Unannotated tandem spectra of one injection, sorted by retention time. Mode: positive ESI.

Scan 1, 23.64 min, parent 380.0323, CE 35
310.1173 / 133, 311.2274 / 519, 311.9825 / 1000.

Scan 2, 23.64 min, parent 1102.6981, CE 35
339.1447 / 84, 485.2733 / 192, 486.2100 / 291, 487.1068 / 87, 504.0496 / 63, 607.3386 / 110, 608.3113 / 99, 647.2252 / 217, 648.3976 / 319, 665.2675 / 822, 666.2500 / 1000, 834.6505 / 63, 892.2808 / 88, 893.4878 / 62, 971.4688 / 68, 989.3069 / 79, 1044.4001 / 360, 1084.6151 / 496.

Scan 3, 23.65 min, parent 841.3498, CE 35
315.1722 / 59, 333.1100 / 68, 337.0840 / 41, 347.1003 / 67, 401.1195 / 59, 464.1953 / 160, 490.1259 / 108, 522.1577 / 155, 611.2551 / 50, 629.1765 / 106, 643.0659 / 93, 647.2560 / 386, 660.6926 / 35, 679.1057 / 1000, 773.0759 / 83, 791.1806 / 87, 809.2897 / 394, 823.0719 / 54.

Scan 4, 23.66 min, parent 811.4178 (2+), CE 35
665.7458 / 72, 666.3489 / 106, 680.0624 / 622, 680.8981 / 133, 722.6899 / 175, 727.5396 / 45, 736.5778 / 1000, 737.5114 / 156, 787.7733 / 58, 788.4084 / 59, 793.2827 / 49, 1065.3337 / 68, 1066.3398 / 84, 1164.3855 / 152, 1165.4081 / 148, 1166.4330 / 45, 1221.4962 / 100, 1222.5537 / 76.

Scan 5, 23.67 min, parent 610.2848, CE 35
174.0872 / 35, 195.1695 / 172, 224.1330 / 34, 236.2072 / 93, 365.2427 / 144, 366.2985 / 38, 368.2079 / 103, 369.2873 / 31, 397.2667 / 982, 398.2612 / 211, 434.2172 / 30, 436.1329 / 118, 437.2082 / 27, 448.1987 / 1000, 449.1456 / 224, 577.2070 / 235, 578.2108 / 81, 591.2422 / 27.

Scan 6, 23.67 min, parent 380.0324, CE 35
309.9853 / 89, 311.2191 / 427, 311.9848 / 1000.

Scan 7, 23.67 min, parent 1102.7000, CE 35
339.3122 / 93, 485.3414 / 293, 486.3288 / 156, 487.3416 / 108, 505.2482 / 40, 514.3746 / 42, 607.2374 / 106, 608.2458 / 133, 647.2568 / 140, 648.1789 / 330, 665.2311 / 666, 666.2520 / 1000, 746.4739 / 47, 892.2576 / 130, 893.3206 / 74, 989.2817 / 67, 1044.4630 / 250, 1084.4508 / 391.

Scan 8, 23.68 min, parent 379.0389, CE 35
309.9877 / 1000, 310.9765 / 630.

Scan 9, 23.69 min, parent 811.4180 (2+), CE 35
666.0811 / 206, 679.6883 / 303, 680.4743 / 442, 722.6219 / 162, 727.6822 / 62, 736.5966 / 1000, 737.4294 / 172, 787.7446 / 63, 788.4992 / 136, 793.0933 / 48, 793.9265 / 42, 1065.3174 / 80, 1066.4924 / 45, 1164.4535 / 183, 1165.4668 / 179, 1166.4878 / 57, 1221.4716 / 119, 1222.4480 / 88.

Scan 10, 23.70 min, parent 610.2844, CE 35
174.1814 / 31, 195.0757 / 176, 236.1528 / 77, 365.1771 / 135, 366.2206 / 43, 368.1257 / 98, 369.2999 / 32, 397.1710 / 927, 398.1882 / 240, 434.2402 / 36, 436.0615 / 127, 437.2441 / 25, 448.1132 / 1000, 449.1591 / 224, 577.1691 / 221, 578.2932 / 94, 591.2969 / 29, 592.2343 / 35.

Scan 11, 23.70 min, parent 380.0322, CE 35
310.0163 / 67, 311.0110 / 221, 311.9370 / 1000.

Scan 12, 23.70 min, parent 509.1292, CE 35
347.1249 / 1000.

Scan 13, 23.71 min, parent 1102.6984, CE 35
339.1038 / 53, 485.3402 / 126, 486.3365 / 130, 504.2440 / 42, 607.2662 / 57, 608.1984 / 92, 633.2083 / 43, 647.3145 / 196, 648.2089 / 195, 665.1815 / 617, 666.1990 / 1000, 892.3730 / 139, 893.3491 / 83, 970.9626 / 40, 989.5891 / 40, 1043.7307 / 57, 1044.3336 / 127, 1084.4500 / 407.

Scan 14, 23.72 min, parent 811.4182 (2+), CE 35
665.8474 / 120, 666.5202 / 160, 680.0600 / 685, 680.9864 / 121, 722.6034 / 200, 723.4436 / 45, 727.5985 / 52, 736.5916 / 1000, 737.4370 / 163, 788.0104 / 166, 793.0548 / 70, 793.8377 / 48, 1065.4041 / 91, 1066.3831 / 67, 1164.4183 / 195, 1165.4746 / 164, 1221.4741 / 83, 1222.4768 / 99.

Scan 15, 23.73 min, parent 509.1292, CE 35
347.0485 / 1000.

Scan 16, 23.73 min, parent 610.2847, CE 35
174.1163 / 32, 195.1930 / 192, 224.2215 / 27, 236.1399 / 89, 336.1468 / 27, 365.2047 / 148, 366.3013 / 53, 368.1458 / 123, 397.1881 / 1000, 398.2184 / 242, 434.3080 / 31, 436.1434 / 136, 437.1799 / 29, 448.1254 / 979, 449.1673 / 232, 577.2079 / 261, 578.2769 / 86, 592.2271 / 36.

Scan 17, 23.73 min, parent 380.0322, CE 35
309.9950 / 106, 311.1092 / 441, 311.9436 / 1000.

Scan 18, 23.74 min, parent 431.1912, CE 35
232.2766 / 109, 248.0603 / 85, 254.9507 / 156, 269.2819 / 123, 295.2753 / 89, 314.2785 / 271, 332.1956 / 649, 333.2418 / 267, 341.0412 / 153, 342.0354 / 87, 377.1598 / 258, 387.1670 / 230, 395.1697 / 130, 403.2574 / 122, 412.3745 / 481, 413.2458 / 1000, 414.1078 / 427, 416.4805 / 120.

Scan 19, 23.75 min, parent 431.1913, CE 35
217.2463 / 132, 291.1975 / 118, 295.2387 / 139, 303.3201 / 132, 317.0528 / 135, 321.8745 / 103, 332.2673 / 1000, 333.1039 / 270, 341.2506 / 328, 373.3143 / 179, 376.7713 / 153, 377.4078 / 115, 387.1734 / 242, 395.2059 / 162, 403.0894 / 175, 412.3738 / 247, 413.1371 / 915, 414.3384 / 129.

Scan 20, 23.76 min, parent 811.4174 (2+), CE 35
666.0290 / 306, 666.8716 / 95, 679.7905 / 447, 680.5397 / 676, 722.6847 / 257, 727.6893 / 95, 736.2871 / 538, 736.9362 / 1000, 787.7590 / 91, 788.5095 / 218, 793.6618 / 151, 1065.4149 / 148, 1066.4880 / 97, 1164.3992 / 200, 1165.4546 / 266, 1166.5520 / 84, 1221.5519 / 112, 1222.4813 / 133.

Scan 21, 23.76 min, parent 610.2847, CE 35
174.0994 / 37, 195.0988 / 172, 224.1422 / 30, 236.2287 / 102, 365.2199 / 133, 366.2288 / 57, 368.1727 / 111, 369.2458 / 23, 397.2155 / 1000, 398.2167 / 237, 413.1822 / 22, 434.1418 / 31, 436.1337 / 128, 448.1581 / 993, 449.2386 / 211, 577.2027 / 231, 578.3154 / 103, 592.2780 / 28.

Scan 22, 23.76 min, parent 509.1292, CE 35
347.0454 / 1000.

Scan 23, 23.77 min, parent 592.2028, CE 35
177.1598 / 226, 344.0202 / 1000, 416.1588 / 32.

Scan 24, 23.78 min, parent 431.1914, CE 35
205.0186 / 98, 255.0033 / 63, 263.1465 / 70, 296.1584 / 135, 331.1844 / 94, 332.1970 / 423, 333.0730 / 293, 341.3710 / 84, 343.1760 / 91, 359.1898 / 49, 377.0863 / 151, 387.3610 / 105, 396.1797 / 103, 398.1393 / 49, 412.8827 / 1000, 414.3079 / 54, 416.2113 / 114, 421.8173 / 62.

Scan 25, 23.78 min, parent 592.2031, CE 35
177.1004 / 226, 344.0677 / 1000, 416.2445 / 24.

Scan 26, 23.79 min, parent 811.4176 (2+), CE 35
666.0322 / 219, 680.0446 / 669, 680.9556 / 91, 722.3062 / 94, 723.0185 / 122, 727.6657 / 61, 736.5794 / 1000, 737.4083 / 139, 788.0892 / 171, 793.1324 / 76, 793.9420 / 41, 1065.4150 / 92, 1066.4175 / 60, 1164.4146 / 183, 1165.4218 / 127, 1166.5146 / 52, 1221.3993 / 95, 1222.4199 / 80.

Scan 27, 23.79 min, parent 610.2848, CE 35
195.1396 / 175, 224.1296 / 35, 236.1517 / 114, 365.1497 / 140, 366.2473 / 52, 368.1151 / 120, 369.2157 / 32, 380.1400 / 26, 397.2040 / 932, 398.1786 / 287, 436.1622 / 112, 437.2328 / 27, 448.2181 / 1000, 449.1891 / 251, 577.3055 / 194, 578.3620 / 79, 591.3211 / 25, 592.3420 / 33.

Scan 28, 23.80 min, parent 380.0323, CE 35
309.9987 / 86, 311.0733 / 373, 311.9461 / 1000.

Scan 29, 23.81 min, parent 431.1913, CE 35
158.9993 / 160, 200.0439 / 106, 232.9065 / 57, 240.8759 / 66, 247.8148 / 142, 259.2232 / 88, 300.0387 / 145, 313.8702 / 70, 332.3735 / 123, 333.1943 / 243, 341.3436 / 77, 343.2644 / 139, 358.9317 / 428, 362.9608 / 86, 370.1211 / 60, 394.8993 / 80, 413.3155 / 1000, 414.2366 / 486.

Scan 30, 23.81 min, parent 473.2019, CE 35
171.1536 / 47, 178.9771 / 56, 189.2348 / 41, 207.1599 / 903, 213.2534 / 31, 225.1045 / 1000, 245.3081 / 38, 249.1621 / 41, 261.2435 / 30, 272.9109 / 37, 301.3513 / 36, 391.3942 / 34, 394.3239 / 27, 401.4288 / 46, 411.0895 / 33, 437.2911 / 139, 454.9446 / 428, 455.5499 / 52.

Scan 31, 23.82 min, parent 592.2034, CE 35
177.1758 / 188, 344.1541 / 1000, 381.2766 / 25.

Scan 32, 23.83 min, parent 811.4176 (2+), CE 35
666.1149 / 202, 680.1103 / 723, 680.9747 / 149, 722.3159 / 66, 723.0322 / 158, 727.6071 / 61, 736.5705 / 1000, 737.4007 / 268, 788.0685 / 176, 793.2066 / 83, 794.0620 / 55, 1065.4001 / 79, 1066.4297 / 79, 1164.4871 / 192, 1165.5198 / 187, 1166.5450 / 64, 1221.5427 / 75, 1222.4576 / 97.

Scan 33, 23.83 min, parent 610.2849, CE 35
174.1448 / 29, 195.0980 / 175, 236.1735 / 81, 336.2502 / 28, 348.2189 / 27, 365.2452 / 123, 366.3040 / 42, 368.1763 / 93, 369.1458 / 29, 397.1690 / 855, 398.2175 / 262, 434.1801 / 28, 436.0830 / 111, 448.1596 / 1000, 449.2429 / 262, 577.1996 / 214, 578.1802 / 100, 592.1631 / 35.

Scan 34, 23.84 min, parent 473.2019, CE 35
161.1698 / 145, 167.0833 / 49, 171.1340 / 68, 179.2047 / 89, 189.1404 / 96, 207.2289 / 635, 224.9955 / 1000, 249.1965 / 71, 315.3405 / 48, 383.0700 / 43, 390.8060 / 65, 393.4701 / 40, 409.2885 / 46, 415.0594 / 52, 419.1709 / 79, 427.2076 / 66, 437.1060 / 284, 454.9903 / 365.

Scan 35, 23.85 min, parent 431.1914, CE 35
190.1963 / 314, 236.8196 / 299, 263.1836 / 299, 264.0597 / 877, 315.2372 / 448, 332.3051 / 555, 339.3492 / 366, 341.0919 / 359, 343.8860 / 1000, 345.0548 / 349, 371.2770 / 568, 377.3334 / 506, 383.7873 / 784, 394.3180 / 448, 404.1441 / 376, 412.2923 / 638, 414.0312 / 693, 421.7331 / 339.

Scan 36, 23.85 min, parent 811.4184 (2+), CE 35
666.1198 / 230, 680.1049 / 708, 680.8901 / 215, 722.2603 / 58, 722.8747 / 136, 723.5578 / 58, 727.5468 / 58, 736.6258 / 1000, 737.4332 / 289, 788.1865 / 164, 793.1658 / 60, 1065.4258 / 69, 1066.5031 / 83, 1164.4618 / 151, 1165.4792 / 197, 1166.5017 / 58, 1221.5540 / 86, 1222.4525 / 101.

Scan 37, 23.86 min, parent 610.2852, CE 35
174.1606 / 38, 195.1154 / 180, 224.1860 / 35, 236.1867 / 89, 365.2147 / 135, 366.3076 / 52, 368.1533 / 126, 369.2287 / 24, 380.0704 / 22, 397.2338 / 975, 398.1995 / 237, 434.2206 / 29, 436.0308 / 124, 448.1984 / 1000, 449.2058 / 233, 577.2162 / 227, 578.2837 / 80, 592.1999 / 29.

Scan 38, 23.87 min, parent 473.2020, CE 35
149.0005 / 86, 179.2055 / 126, 187.2413 / 102, 203.1496 / 94, 207.1566 / 792, 225.2027 / 1000, 227.1984 / 88, 249.2887 / 267, 391.3210 / 139, 393.2909 / 192, 408.6535 / 79, 409.3429 / 83, 411.2046 / 77, 415.2717 / 91, 419.1742 / 317, 437.2943 / 539, 454.4899 / 150, 455.1642 / 592.

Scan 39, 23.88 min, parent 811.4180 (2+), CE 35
665.7359 / 88, 666.5945 / 187, 680.0704 / 698, 681.0397 / 119, 722.3455 / 73, 723.0400 / 116, 727.7234 / 73, 736.5783 / 1000, 737.5078 / 172, 788.0295 / 134, 793.1841 / 81, 794.2603 / 57, 1065.3680 / 100, 1066.3887 / 57, 1164.4475 / 180, 1165.5460 / 172, 1221.4600 / 101, 1222.4158 / 76.

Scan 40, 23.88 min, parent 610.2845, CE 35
174.1996 / 44, 192.0991 / 30, 195.0724 / 173, 224.1551 / 27, 236.1367 / 78, 348.1243 / 30, 365.1978 / 132, 366.2061 / 45, 368.1839 / 103, 397.2113 / 970, 398.2221 / 236, 434.1754 / 29, 436.2559 / 105, 448.1863 / 1000, 449.2886 / 233, 577.1880 / 223, 578.2232 / 98, 591.1566 / 28.

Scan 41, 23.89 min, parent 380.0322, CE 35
310.0827 / 93, 311.1111 / 320, 311.9546 / 1000.

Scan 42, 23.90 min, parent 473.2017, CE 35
183.1035 / 108, 189.1090 / 101, 201.1854 / 136, 207.1584 / 945, 225.1021 / 904, 291.2502 / 131, 301.2401 / 161, 391.2789 / 217, 393.3665 / 133, 409.4665 / 168, 411.1034 / 107, 413.7788 / 128, 419.1939 / 225, 426.7374 / 116, 432.1758 / 102, 437.2517 / 881, 455.0550 / 1000, 457.3959 / 103.

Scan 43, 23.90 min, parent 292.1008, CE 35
130.1104 / 48, 188.0819 / 61, 189.0801 / 32, 229.1474 / 27, 245.0615 / 235, 246.0930 / 208, 247.1319 / 57, 248.2203 / 35, 273.0858 / 1000, 274.0628 / 739.

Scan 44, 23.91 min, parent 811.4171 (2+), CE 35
665.8261 / 184, 666.4411 / 188, 680.0354 / 836, 680.8860 / 193, 722.6201 / 247, 723.4338 / 66, 727.7243 / 81, 736.2665 / 504, 736.9416 / 1000, 787.6798 / 69, 788.4523 / 167, 793.3237 / 77, 1065.3876 / 109, 1066.4250 / 75, 1164.3892 / 232, 1165.4476 / 222, 1221.4989 / 121, 1222.4709 / 140.

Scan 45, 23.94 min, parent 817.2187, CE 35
309.0736 / 293, 317.1285 / 121, 332.1807 / 270, 347.1644 / 1000, 372.1129 / 119, 389.0078 / 150, 522.0645 / 111, 592.1358 / 112, 596.0834 / 115, 654.5306 / 117, 686.9385 / 405, 729.3340 / 152, 743.2935 / 328, 784.1725 / 122, 795.1542 / 146, 798.4440 / 128, 799.4008 / 208, 800.3987 / 159.

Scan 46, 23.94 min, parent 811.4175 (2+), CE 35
665.8013 / 118, 666.4993 / 144, 680.0375 / 639, 681.0291 / 191, 722.3211 / 76, 723.0655 / 119, 727.6161 / 80, 736.5740 / 1000, 737.4828 / 169, 788.0747 / 133, 793.1227 / 92, 994.3555 / 51, 1065.3452 / 90, 1066.3750 / 47, 1164.5112 / 200, 1165.5198 / 142, 1221.5111 / 90, 1222.5430 / 85.

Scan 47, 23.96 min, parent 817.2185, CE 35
309.1653 / 367, 317.2204 / 35, 330.9619 / 60, 332.1478 / 131, 347.1278 / 1000, 389.1219 / 55, 430.2116 / 36, 491.8486 / 37, 592.3113 / 117, 655.0469 / 52, 686.9547 / 103, 735.0619 / 46, 743.1978 / 58, 771.2172 / 36, 780.4651 / 48, 785.5464 / 57, 798.6682 / 38, 799.4775 / 55.

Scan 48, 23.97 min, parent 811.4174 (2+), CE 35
666.0761 / 211, 671.6003 / 44, 679.7786 / 336, 680.4301 / 442, 722.3336 / 78, 723.0359 / 119, 727.6240 / 65, 736.5396 / 1000, 737.3815 / 199, 788.0962 / 153, 793.4758 / 72, 994.3128 / 49, 1065.3507 / 86, 1066.4036 / 49, 1164.3981 / 209, 1165.4529 / 136, 1221.4951 / 104, 1222.4949 / 73.

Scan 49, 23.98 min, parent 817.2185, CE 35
309.0432 / 294, 316.8588 / 60, 332.1660 / 131, 347.2068 / 1000, 430.2659 / 137, 490.8650 / 64, 509.2648 / 61, 592.2213 / 200, 640.8636 / 60, 678.2769 / 78, 686.8440 / 186, 721.3067 / 101, 729.6284 / 75, 743.4055 / 89, 781.3889 / 72, 795.0569 / 104, 799.3737 / 248, 800.4159 / 56.

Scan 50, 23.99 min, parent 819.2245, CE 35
348.1036 / 144, 349.1278 / 95, 642.4941 / 111, 680.3986 / 469, 681.4840 / 86, 687.8649 / 113, 723.2232 / 167, 735.9161 / 143, 736.8685 / 363, 737.7281 / 199, 744.7953 / 290, 745.4291 / 185, 778.1868 / 527, 778.9902 / 121, 781.5049 / 88, 786.9042 / 1000, 787.7877 / 156, 801.3633 / 184.

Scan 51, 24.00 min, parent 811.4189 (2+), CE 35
665.7338 / 132, 666.4551 / 211, 680.0295 / 941, 681.0194 / 171, 722.3322 / 69, 723.0347 / 210, 727.6678 / 82, 736.2404 / 611, 736.9748 / 1000, 788.0475 / 265, 793.1303 / 120, 1065.3582 / 108, 1066.3306 / 90, 1164.3986 / 247, 1165.3799 / 234, 1166.4463 / 71, 1221.4028 / 110, 1222.4221 / 137.

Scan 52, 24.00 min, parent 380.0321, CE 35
310.0011 / 82, 311.1852 / 380, 311.9803 / 1000.

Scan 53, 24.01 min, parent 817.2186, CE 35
254.9350 / 123, 301.7703 / 75, 309.0731 / 364, 332.3257 / 163, 346.9443 / 1000, 374.2709 / 90, 389.2099 / 149, 581.2452 / 120, 592.4703 / 127, 640.9951 / 78, 644.3072 / 77, 671.8184 / 107, 729.9881 / 72, 743.1830 / 249, 756.0822 / 105, 782.2418 / 107, 798.7551 / 130, 799.8167 / 193.

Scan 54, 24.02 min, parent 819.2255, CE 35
308.1752 / 89, 617.8940 / 100, 666.1057 / 125, 666.8491 / 328, 680.1848 / 605, 688.6609 / 120, 723.2652 / 127, 736.4116 / 398, 737.2590 / 105, 737.8737 / 130, 744.3907 / 107, 744.9908 / 280, 778.2143 / 358, 779.2645 / 121, 786.9129 / 1000, 796.3411 / 115, 801.2917 / 157, 801.9240 / 260.

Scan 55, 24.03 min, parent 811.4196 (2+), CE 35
666.0905 / 234, 680.0919 / 672, 680.8524 / 102, 722.6285 / 170, 723.4850 / 42, 727.5990 / 47, 736.5815 / 1000, 737.3867 / 206, 788.1118 / 173, 793.3326 / 70, 994.5076 / 38, 1065.4148 / 76, 1066.4045 / 72, 1164.5177 / 156, 1165.5051 / 155, 1166.5607 / 50, 1221.4615 / 89, 1222.4304 / 115.

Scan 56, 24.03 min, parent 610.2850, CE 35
174.2150 / 33, 195.0902 / 168, 224.2099 / 29, 236.1511 / 78, 365.2373 / 134, 366.3319 / 49, 368.2174 / 97, 397.2217 / 938, 398.2195 / 223, 434.1987 / 23, 436.0782 / 132, 437.1969 / 24, 448.1788 / 1000, 449.2140 / 224, 577.1882 / 230, 578.3247 / 75, 591.2692 / 27, 592.1779 / 33.

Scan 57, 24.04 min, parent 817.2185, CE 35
309.1635 / 215, 331.0053 / 63, 332.0406 / 88, 347.1550 / 1000, 389.2137 / 106, 459.1245 / 108, 490.3123 / 80, 493.0107 / 61, 508.9373 / 91, 592.4247 / 66, 637.4485 / 73, 649.1702 / 97, 655.0015 / 67, 673.0024 / 142, 686.6461 / 553, 743.2436 / 354, 798.6620 / 185, 800.5921 / 181.

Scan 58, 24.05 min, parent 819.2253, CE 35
407.1120 / 81, 498.3412 / 93, 568.4590 / 119, 589.9775 / 114, 666.2553 / 302, 671.8758 / 92, 680.2414 / 852, 681.1074 / 141, 722.8621 / 216, 736.4337 / 586, 737.2895 / 80, 744.5620 / 357, 756.5488 / 209, 777.7955 / 239, 778.4897 / 385, 786.8908 / 1000, 796.2169 / 108, 801.4485 / 191.

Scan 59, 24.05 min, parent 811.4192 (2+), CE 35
665.7715 / 187, 666.4839 / 232, 679.6939 / 550, 680.4316 / 603, 722.3624 / 165, 723.0682 / 181, 727.6705 / 81, 736.2255 / 705, 736.9745 / 1000, 788.0407 / 247, 793.1276 / 146, 994.3271 / 81, 1065.3937 / 133, 1066.3510 / 86, 1164.4136 / 304, 1165.4397 / 238, 1221.4302 / 173, 1222.4698 / 140.

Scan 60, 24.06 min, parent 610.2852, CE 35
174.1364 / 31, 195.2200 / 180, 224.1473 / 28, 236.1643 / 113, 336.2349 / 30, 365.2039 / 137, 366.3100 / 40, 368.1584 / 113, 397.2503 / 1000, 398.2589 / 233, 434.1672 / 27, 436.1652 / 119, 448.2184 / 987, 449.1958 / 235, 577.2535 / 226, 578.3284 / 90, 591.3628 / 30, 592.2319 / 31.

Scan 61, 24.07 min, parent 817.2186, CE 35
291.1898 / 67, 303.1584 / 35, 309.1255 / 357, 332.1478 / 91, 347.1357 / 1000, 389.1082 / 63, 413.2505 / 40, 494.1553 / 39, 654.3334 / 42, 672.9958 / 60, 683.0280 / 38, 686.8897 / 241, 720.4026 / 46, 734.7682 / 61, 743.2620 / 59, 770.8860 / 39, 777.0762 / 50, 798.8344 / 56.

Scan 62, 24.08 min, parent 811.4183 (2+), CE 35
666.0285 / 206, 666.9152 / 69, 680.0391 / 697, 680.8307 / 122, 722.3161 / 106, 722.9744 / 129, 727.5859 / 81, 736.5798 / 1000, 737.4603 / 170, 788.0840 / 178, 793.5843 / 87, 994.3804 / 52, 1065.3752 / 102, 1066.3857 / 69, 1164.3876 / 194, 1165.4772 / 156, 1221.5117 / 89, 1222.5039 / 73.

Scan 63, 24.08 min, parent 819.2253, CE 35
571.3629 / 100, 666.0180 / 518, 679.6235 / 695, 680.2735 / 388, 681.1368 / 137, 687.8942 / 418, 722.6436 / 156, 730.5593 / 164, 736.4387 / 650, 737.3723 / 161, 744.5656 / 296, 777.6209 / 406, 778.4567 / 410, 780.9278 / 91, 786.6199 / 1000, 787.6826 / 164, 800.8049 / 271, 801.4219 / 265.

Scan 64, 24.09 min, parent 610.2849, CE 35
174.1007 / 43, 192.1302 / 31, 195.0556 / 168, 224.1945 / 29, 236.1030 / 91, 365.2673 / 128, 366.3300 / 59, 368.1772 / 108, 397.2261 / 964, 398.2452 / 221, 434.1179 / 29, 436.0296 / 130, 437.1340 / 29, 448.1986 / 1000, 449.2823 / 225, 577.2027 / 224, 578.2249 / 92, 592.2481 / 34.

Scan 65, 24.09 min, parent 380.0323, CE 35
309.9844 / 103, 311.1963 / 485, 311.9951 / 1000.

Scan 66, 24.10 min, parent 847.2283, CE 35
332.1271 / 169, 338.3694 / 99, 339.1695 / 285, 347.1910 / 1000, 389.2914 / 427, 426.9014 / 103, 490.9316 / 140, 610.0324 / 105, 676.1043 / 89, 701.7717 / 86, 716.0445 / 376, 717.7582 / 108, 722.0425 / 130, 763.9033 / 85, 771.8610 / 125, 823.3115 / 138, 823.9142 / 146, 829.1874 / 225.

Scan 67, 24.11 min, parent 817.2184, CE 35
309.1823 / 393, 332.1098 / 89, 347.2433 / 1000, 440.1417 / 118, 443.6558 / 78, 460.3085 / 78, 608.1588 / 137, 625.2123 / 116, 655.2944 / 157, 673.0015 / 154, 686.5289 / 288, 743.0149 / 363, 768.6469 / 193, 781.1625 / 78, 786.0674 / 134, 795.1498 / 234, 798.5429 / 124, 799.2462 / 85.

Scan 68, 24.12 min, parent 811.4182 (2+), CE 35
308.1856 / 48, 666.0286 / 266, 680.0205 / 731, 680.8557 / 169, 722.6302 / 186, 727.6628 / 89, 736.5510 / 1000, 737.4770 / 204, 788.0654 / 166, 788.9207 / 51, 793.0993 / 116, 994.3613 / 52, 1065.4108 / 86, 1066.3484 / 76, 1164.4263 / 196, 1165.4365 / 196, 1221.5090 / 107, 1222.4805 / 101.

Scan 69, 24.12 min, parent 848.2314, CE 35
332.2266 / 129, 339.0369 / 311, 346.3806 / 203, 347.1970 / 1000, 348.1925 / 508, 396.4039 / 166, 491.9367 / 138, 557.1679 / 237, 628.2497 / 123, 658.7344 / 148, 685.7190 / 161, 710.2432 / 193, 758.5952 / 153, 803.8395 / 344, 808.8182 / 154, 810.5218 / 136, 824.6024 / 542, 830.1229 / 157.

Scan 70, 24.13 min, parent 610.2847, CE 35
174.1395 / 30, 195.1073 / 190, 224.1756 / 27, 236.1906 / 96, 365.2425 / 148, 366.3112 / 58, 368.1055 / 118, 380.2468 / 30, 397.2398 / 999, 398.2195 / 260, 434.1934 / 35, 436.0532 / 131, 437.2583 / 28, 448.1465 / 1000, 449.1881 / 249, 577.1505 / 246, 578.2224 / 117, 592.1989 / 33.

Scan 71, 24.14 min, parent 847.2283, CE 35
320.7765 / 71, 331.9600 / 96, 338.9314 / 277, 347.1591 / 1000, 389.0411 / 297, 491.0921 / 151, 497.7878 / 69, 509.0611 / 155, 657.3603 / 67, 667.0127 / 85, 685.0063 / 128, 715.7996 / 66, 772.3008 / 220, 779.1411 / 105, 797.5139 / 99, 813.8550 / 191, 828.3218 / 61, 829.0912 / 171.

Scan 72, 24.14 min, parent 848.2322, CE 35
321.1638 / 30, 332.0905 / 142, 338.9747 / 349, 347.0465 / 1000, 389.1268 / 54, 491.0946 / 31, 501.2941 / 31, 509.0977 / 46, 684.9229 / 29, 772.9244 / 21, 828.9350 / 53, 833.5538 / 23.

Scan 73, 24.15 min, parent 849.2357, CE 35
347.0434 / 743, 348.0764 / 411, 349.0185 / 287, 389.3407 / 555, 391.2776 / 317, 409.1653 / 153, 539.9289 / 230, 570.6584 / 328, 620.0805 / 340, 654.8048 / 155, 663.1732 / 421, 701.6292 / 230, 749.9014 / 255, 754.8563 / 337, 757.4682 / 851, 761.7350 / 206, 793.0045 / 1000, 822.0908 / 402.

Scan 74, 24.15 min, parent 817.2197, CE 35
309.2400 / 632, 313.2864 / 300, 338.7358 / 375, 347.1265 / 931, 542.1271 / 286, 605.1094 / 383, 631.6906 / 662, 634.2346 / 324, 655.1093 / 496, 665.4680 / 536, 686.9760 / 638, 690.4891 / 946, 742.9058 / 466, 743.5327 / 1000, 763.6732 / 282, 784.1312 / 361, 799.5865 / 384, 800.3478 / 402.

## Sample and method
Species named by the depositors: Spinacia oleracea
Instrument: LTQ-FT (Thermo Fisher Scientific)
Sample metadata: treatment: no film; tissue: leaf; cultivar: Nihon; organism: Spinacia oleracea
Accession: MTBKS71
